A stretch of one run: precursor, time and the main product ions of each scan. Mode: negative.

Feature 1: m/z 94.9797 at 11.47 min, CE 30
very strong, over 60% | 76.969
strong, 25 to 60% | 94.980

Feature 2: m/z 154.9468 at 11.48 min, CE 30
very strong, over 60% | 59.013
strong, 25 to 60% | 154.947
weak, up to 5% | 136.936

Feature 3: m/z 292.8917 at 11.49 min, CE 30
very strong, over 60% | 274.881
medium, 5 to 25% | 232.925 292.892

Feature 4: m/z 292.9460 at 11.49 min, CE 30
very strong, over 60% | 274.881
medium, 5 to 25% | 232.925

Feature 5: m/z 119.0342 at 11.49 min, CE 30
very strong, over 60% | 68.017 80.049 94.029
strong, 25 to 60% | 59.084

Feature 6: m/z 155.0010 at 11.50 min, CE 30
very strong, over 60% | 59.013
weak, up to 5% | 136.936

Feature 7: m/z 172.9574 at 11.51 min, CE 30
very strong, over 60% | 154.947
medium, 5 to 25% | 172.957

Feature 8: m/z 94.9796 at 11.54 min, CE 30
very strong, over 60% | 76.969
strong, 25 to 60% | 94.980

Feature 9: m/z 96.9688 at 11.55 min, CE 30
very strong, over 60% | 78.958
strong, 25 to 60% | 96.969
weak, up to 5% | 78.913

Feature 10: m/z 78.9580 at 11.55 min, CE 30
very strong, over 60% | 78.958
weak, up to 5% | 78.913 79.005

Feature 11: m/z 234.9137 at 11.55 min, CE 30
very strong, over 60% | 234.914
medium, 5 to 25% | 78.958 216.903

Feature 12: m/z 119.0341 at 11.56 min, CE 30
very strong, over 60% | 78.958
strong, 25 to 60% | 79.956
medium, 5 to 25% | 62.963 94.029

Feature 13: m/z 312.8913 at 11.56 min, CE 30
very strong, over 60% | 294.881
strong, 25 to 60% | 276.870
medium, 5 to 25% | 78.958

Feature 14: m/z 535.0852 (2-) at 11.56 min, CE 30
very strong, over 60% | 78.958
strong, 25 to 60% | 408.012
medium, 5 to 25% | 128.035 143.045 158.925 179.046 210.088 254.078 272.089 328.045 371.051 389.062 426.022 451.018 644.147 718.114 798.080 991.210

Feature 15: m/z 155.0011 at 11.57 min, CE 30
very strong, over 60% | 59.013
medium, 5 to 25% | 78.958
weak, up to 5% | 136.936

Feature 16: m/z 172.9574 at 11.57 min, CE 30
very strong, over 60% | 154.947
medium, 5 to 25% | 172.957

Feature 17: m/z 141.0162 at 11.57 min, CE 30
very strong, over 60% | 59.013
weak, up to 5% | 52.015 61.107 62.528 94.172 107.624 112.381 112.599 116.200 118.373

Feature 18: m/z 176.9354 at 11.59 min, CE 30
very strong, over 60% | 78.958
strong, 25 to 60% | 176.935
medium, 5 to 25% | 158.925
weak, up to 5% | 80.962

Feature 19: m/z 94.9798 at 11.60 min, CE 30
very strong, over 60% | 76.969
strong, 25 to 60% | 94.980

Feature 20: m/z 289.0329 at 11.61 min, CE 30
very strong, over 60% | 96.969
medium, 5 to 25% | 78.958 199.001 216.903 289.033
weak, up to 5% | 101.023 138.979 156.936 192.961 198.955 199.957

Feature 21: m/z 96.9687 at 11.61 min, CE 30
very strong, over 60% | 78.958
medium, 5 to 25% | 96.969

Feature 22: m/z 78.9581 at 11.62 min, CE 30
very strong, over 60% | 78.958
weak, up to 5% | 78.913 79.002

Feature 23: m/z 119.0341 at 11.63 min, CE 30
very strong, over 60% | 79.956
strong, 25 to 60% | 61.022 67.987 78.958 94.029

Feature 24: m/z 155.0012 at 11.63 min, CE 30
very strong, over 60% | 59.013

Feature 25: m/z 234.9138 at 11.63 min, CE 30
very strong, over 60% | 234.914
medium, 5 to 25% | 78.958 216.903

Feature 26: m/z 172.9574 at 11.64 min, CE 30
very strong, over 60% | 154.947
medium, 5 to 25% | 172.957

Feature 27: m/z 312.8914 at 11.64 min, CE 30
very strong, over 60% | 294.881
strong, 25 to 60% | 276.870
medium, 5 to 25% | 78.958

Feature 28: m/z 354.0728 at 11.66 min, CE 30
very strong, over 60% | 96.969
medium, 5 to 25% | 78.958
weak, up to 5% | 242.080

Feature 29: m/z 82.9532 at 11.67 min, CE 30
very strong, over 60% | 82.953
weak, up to 5% | 66.958

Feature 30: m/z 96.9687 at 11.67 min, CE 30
very strong, over 60% | 78.958
medium, 5 to 25% | 96.969

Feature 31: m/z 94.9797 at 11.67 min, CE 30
very strong, over 60% | 76.969
strong, 25 to 60% | 94.980

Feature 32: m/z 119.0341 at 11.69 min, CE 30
very strong, over 60% | 79.956 94.029
strong, 25 to 60% | 50.029 62.931 102.867

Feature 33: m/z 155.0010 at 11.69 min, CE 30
very strong, over 60% | 59.013
weak, up to 5% | 136.936

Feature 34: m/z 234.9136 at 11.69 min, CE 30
very strong, over 60% | 234.914
medium, 5 to 25% | 78.958 216.903

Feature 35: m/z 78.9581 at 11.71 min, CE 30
very strong, over 60% | 78.958
weak, up to 5% | 78.913 79.002

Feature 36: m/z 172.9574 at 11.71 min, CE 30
very strong, over 60% | 154.947
medium, 5 to 25% | 172.957

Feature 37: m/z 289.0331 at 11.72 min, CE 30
very strong, over 60% | 232.925
strong, 25 to 60% | 96.969 234.921
medium, 5 to 25% | 78.958 199.001
weak, up to 5% | 116.928 198.954

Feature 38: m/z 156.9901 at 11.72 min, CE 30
very strong, over 60% | 59.013

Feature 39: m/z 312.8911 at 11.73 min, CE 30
very strong, over 60% | 294.880
strong, 25 to 60% | 276.869
medium, 5 to 25% | 78.958

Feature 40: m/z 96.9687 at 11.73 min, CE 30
very strong, over 60% | 78.958
medium, 5 to 25% | 96.969

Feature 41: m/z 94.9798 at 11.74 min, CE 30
very strong, over 60% | 76.969
strong, 25 to 60% | 94.980

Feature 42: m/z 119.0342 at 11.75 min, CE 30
very strong, over 60% | 94.029
strong, 25 to 60% | 50.237 51.363 67.743 79.956 92.948 93.787 96.773 102.627

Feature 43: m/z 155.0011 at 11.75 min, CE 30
very strong, over 60% | 59.013
weak, up to 5% | 136.936

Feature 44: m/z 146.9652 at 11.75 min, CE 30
very strong, over 60% | 61.987
weak, up to 5% | 62.585 108.426 146.965

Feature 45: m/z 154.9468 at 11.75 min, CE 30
very strong, over 60% | 59.013
strong, 25 to 60% | 154.947
weak, up to 5% | 136.936

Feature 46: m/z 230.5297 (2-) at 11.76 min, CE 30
very strong, over 60% | 78.958
strong, 25 to 60% | 206.068
medium, 5 to 25% | 115.003 134.046 172.524 208.534 266.090 346.056 382.101
weak, up to 5% | 71.013 96.969 96.992 230.530 250.058

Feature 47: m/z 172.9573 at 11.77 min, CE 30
very strong, over 60% | 154.947
medium, 5 to 25% | 172.957

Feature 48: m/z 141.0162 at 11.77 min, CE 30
very strong, over 60% | 59.013
weak, up to 5% | 58.053 61.965 64.034 74.044 126.102 131.110

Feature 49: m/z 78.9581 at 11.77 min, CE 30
very strong, over 60% | 78.958
weak, up to 5% | 78.913

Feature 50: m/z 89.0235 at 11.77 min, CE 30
very strong, over 60% | 89.023
weak, up to 5% | 69.984 71.013 87.008

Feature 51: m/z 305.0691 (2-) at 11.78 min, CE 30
very strong, over 60% | 128.035 143.046
strong, 25 to 60% | 179.046 210.088 254.078 272.089
medium, 5 to 25% | 74.024 86.024 99.055 105.996 146.045 153.066 160.007 167.046 169.061 175.018 185.056 197.057

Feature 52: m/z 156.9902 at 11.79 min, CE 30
very strong, over 60% | 59.013

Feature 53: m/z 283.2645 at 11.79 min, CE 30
very strong, over 60% | 283.265
weak, up to 5% | 282.956

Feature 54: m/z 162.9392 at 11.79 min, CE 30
very strong, over 60% | 61.987
weak, up to 5% | 61.955 118.992

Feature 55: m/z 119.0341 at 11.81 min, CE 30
very strong, over 60% | 55.887 57.549 59.600 62.669 75.433 85.890 93.940 94.029 95.698
strong, 25 to 60% | 56.247 57.182 70.559

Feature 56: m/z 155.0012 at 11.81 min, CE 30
very strong, over 60% | 59.013
weak, up to 5% | 136.936

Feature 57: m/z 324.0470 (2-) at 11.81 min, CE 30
very strong, over 60% | 128.035 143.045 252.039 342.017
strong, 25 to 60% | 179.046 310.045 344.032
medium, 5 to 25% | 74.024 99.055 153.066 160.007 183.017 197.056 210.088 235.013 254.078 266.055 272.089

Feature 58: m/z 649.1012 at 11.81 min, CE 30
very strong, over 60% | 342.017 344.033
strong, 25 to 60% | 252.039 310.045
medium, 5 to 25% | 235.013 266.055
weak, up to 5% | 128.035 143.046 179.045 183.017 241.006 264.039 269.001 272.089 292.034 306.077 376.005

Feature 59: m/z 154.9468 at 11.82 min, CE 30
very strong, over 60% | 59.013
strong, 25 to 60% | 154.947
weak, up to 5% | 136.936

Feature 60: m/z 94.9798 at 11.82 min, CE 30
very strong, over 60% | 76.969
strong, 25 to 60% | 94.980

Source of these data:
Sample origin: Mus musculus
Mass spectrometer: Thermo Q Exactive HF-X Orbitrap
Method: HILIC negative mode
Material: Liver
Genotype: hepatic Pptc7 knockout
Extract: acetonitrile/methanol/water 4/4/2
Treatment: fasting 18 h
Sample: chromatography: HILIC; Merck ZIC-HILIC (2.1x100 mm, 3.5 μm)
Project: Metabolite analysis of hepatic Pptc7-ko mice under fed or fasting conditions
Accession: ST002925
